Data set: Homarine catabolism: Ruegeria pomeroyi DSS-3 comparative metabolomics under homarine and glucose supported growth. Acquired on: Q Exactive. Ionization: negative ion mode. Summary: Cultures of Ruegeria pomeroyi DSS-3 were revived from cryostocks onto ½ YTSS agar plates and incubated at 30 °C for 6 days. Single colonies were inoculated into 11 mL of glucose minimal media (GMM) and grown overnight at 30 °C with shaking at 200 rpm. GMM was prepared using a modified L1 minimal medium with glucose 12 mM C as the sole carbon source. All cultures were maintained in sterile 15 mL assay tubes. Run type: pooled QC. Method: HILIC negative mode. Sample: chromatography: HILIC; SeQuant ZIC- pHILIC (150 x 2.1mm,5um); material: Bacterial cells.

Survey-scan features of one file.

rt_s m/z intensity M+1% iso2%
96 137.0346 9.2e4 - -
96 177.0773 8.9e4 - -
96 162.0663 8.7e4 - -
96 93.0082 8.5e4 - -
96 121.0395 8.5e4 - -
96 134.0712 7.2e4 - -
96 161.0822 7.1e4 - -
96 84.0271 7.1e4 - -
96 202.0728 7.1e4 - -
96 152.0455 7.1e4 - -
96 98.0347 7.1e4 - -
96 113.0344 6.5e4 - -
96 123.0188 5.9e4 - -
96 84.0190 5.8e4 - -
96 173.0459 5.7e4 - -
96 200.0937 5.7e4 - -
96 120.0191 5.3e4 - -
96 161.0458 5.1e4 - -
96 94.0285 4.5e4 - -
96 164.0456 4.4e4 - -
96 225.0888 4.1e4 - -
96 363.2386 4.1e4 - -
96 216.0883 3.6e4 - -
96 123.0664 3.6e4 - -
96 307.2124 3.5e4 - -
96 433.1714 3.3e4 - -
97 227.0919 1.3e5 - -
97 177.0912 4.9e4 - -
97 191.0930 4.1e4 - -
97 319.1397 2.3e5 - -
97 117.9274 1.0e5 - -
97 214.0800 1.0e5 - -
97 159.1017 5.6e4 - -
97 271.0856 5.5e4 - -
97 199.0969 5.4e4 - -
97 215.1648 4.1e4 - -
98 165.0400 7.8e4 - -
98 241.0716 6.6e4 - -
98 245.0664 5.4e4 - -
98 227.3823 4.6e4 - -
98 135.9699 3.5e4 - -
99 135.0441 3.5e4 - -
100 179.0342 1.0e5 - -
100 185.1175 8.7e4 - -
101 61.0141 6.5e4 - -
102 197.0812 1.1e5 - -
103 221.1179 4.0e4 - -
104 103.0388 8.5e4 - -
104 155.0864 6.6e4 - -
104 141.0707 6.6e4 - -
104 165.0188 5.9e4 - -
104 275.1135 3.7e4 - -
105 113.0756 2.1e5 - -
105 159.0066 7.4e4 - -
105 214.9683 4.0e4 - -
105 183.0664 3.7e4 - -
106 242.1759 1.0e5 - -
106 182.1541 4.4e4 - -
107 225.0764 4.4e4 - -
108 333.1192 1.2e5 - -
108 171.1017 2.8e5 14 -
108 61.0167 8.2e4 - -
108 225.0889 4.7e4 - -
108 294.1793 4.5e4 - -
108 123.0664 4.3e4 - -
108 170.9960 4.0e4 - -
108 227.3752 4.0e4 - -
108 61.0096 4.0e4 - -
109 273.0979 6.3e4 - -
109 145.0860 5.2e4 - -
109 99.9245 4.5e4 - -
109 300.1702 4.4e4 - -
109 329.1243 3.9e4 - -
109 173.1174 3.8e4 - -
109 118.9257 3.7e4 - -
110 159.0837 2.9e5 11 -
110 225.0070 6.8e4 - -
110 228.9317 3.8e4 - -
111 207.0115 1.1e5 - -
111 188.0925 5.3e4 - -
112 61.0358 7.0e4 - -
112 611.2550 3.3e4 - -
113 121.0507 2.7e5 - -
113 66.0085 1.7e5 - -
113 122.0348 1.3e5 - -
113 381.0887 9.9e4 - -
113 98.0348 5.0e4 - -
113 182.0451 4.7e4 - -
113 216.0883 4.4e4 - -
113 339.1997 3.8e4 - -
113 138.0298 3.8e4 - -
114 296.1418 7.3e4 - -
114 375.1294 5.7e4 - -
114 155.0703 3.9e4 - -
114 160.0507 3.6e4 - -
114 68.9944 3.5e4 - -
114 135.0301 3.5e4 - -
115 112.9843 2.2e5 - -
115 67.0289 7.3e4 - -
116 217.0418 1.1e5 - -
116 272.8832 3.9e4 - -
116 126.9039 3.8e4 - -
116 121.0032 3.7e4 - -
116 218.9962 3.7e4 - -
116 229.1442 3.5e4 - -
117 255.0872 8.8e4 - -
117 187.1332 5.1e4 - -
117 110.0235 4.2e4 - -
117 227.3713 3.5e4 - -
118 159.1016 3.7e4 - -
118 165.0548 3.5e4 - -
118 118.0034 3.3e4 - -
118 116.0341 3.3e4 - -
119 224.9845 3.4e5 - -
119 474.2857 4.2e4 - -
119 162.9592 4.1e4 - -
120 199.0063 1.5e5 - -
120 148.0695 1.4e5 - -
120 129.0546 8.6e4 - -
120 137.0233 5.5e4 - -
120 152.0343 3.7e4 - -
121 183.1019 1.1e5 - -
121 146.0237 9.2e4 - -
121 150.0488 5.8e4 - -
121 183.0814 5.5e4 - -
121 199.0969 4.9e4 - -
121 150.0822 4.2e4 - -
122 138.0185 2.0e5 - -
122 180.0328 1.4e5 - -
122 305.1241 9.1e4 - -
122 169.0134 4.3e4 - -
122 61.0263 4.1e4 - -
122 179.0340 3.6e4 - -
122 193.0660 3.4e4 - -
122 215.0917 3.3e4 - -
122 337.3304 3.3e4 - -
123 163.0391 9.5e4 - -
123 157.0860 9.3e4 - -
123 294.1792 3.5e4 - -
124 187.0606 1.4e5 - -
124 80.9156 4.6e4 - -
125 171.0112 1.9e5 - -
125 373.0808 6.3e4 - -
125 215.0556 4.6e4 - -
126 169.0657 2.1e5 - -
126 164.0344 8.2e4 - -
126 213.0432 7.4e4 - -
126 146.9649 4.0e4 - -
127 125.0757 6.7e4 - -
127 193.1074 5.0e4 - -
127 195.0816 4.8e4 - -
127 131.0702 1.5e5 - -
127 232.9241 3.6e4 - -
127 151.0390 3.3e4 - -
128 245.1031 3.8e4 - -
129 363.1295 6.2e4 - -
129 297.0284 4.6e4 - -
129 153.0708 4.2e4 - -
129 61.9862 3.9e4 - -
130 135.0440 1.1e5 - -
130 151.0915 9.9e4 - -
130 197.0609 8.6e4 - -
130 214.0810 7.5e4 - -
131 211.1022 7.3e4 - -
131 351.1294 6.3e4 - -
131 74.9901 4.8e4 - -
131 227.0919 3.9e4 - -
132 169.0077 3.0e5 - -
132 115.0388 9.4e4 - -
132 185.0814 8.3e4 - -
132 173.1174 5.3e4 - -
132 190.0727 4.9e4 - -
132 184.0617 4.6e4 - -
132 160.0619 3.8e4 - -
132 185.1175 3.5e4 - -
133 103.0388 3.3e5 - -
133 137.0757 2.7e5 - -
133 166.0803 1.8e5 - -
133 136.0695 1.8e5 - -
133 139.0914 1.6e5 - -
133 199.0606 1.0e5 - -
133 227.0557 6.5e4 - -
133 201.0765 6.1e4 - -
133 241.0721 5.8e4 - -
133 259.0822 5.8e4 - -
133 135.9699 4.4e4 - -
133 211.0608 3.9e4 - -
133 187.0970 3.8e4 - -
134 121.0283 2.5e5 - -
134 265.1292 2.0e5 - -
134 203.0555 1.7e5 - -
134 245.0664 1.7e5 - -
134 143.0703 1.1e5 - -
134 207.1022 8.0e4 - -
134 215.0996 6.7e4 - -
134 112.0392 5.0e4 - -
134 61.0067 3.5e4 - -
135 178.0263 3.6e5 19 -
135 84.0191 4.5e4 - -
135 312.1706 4.0e4 - -
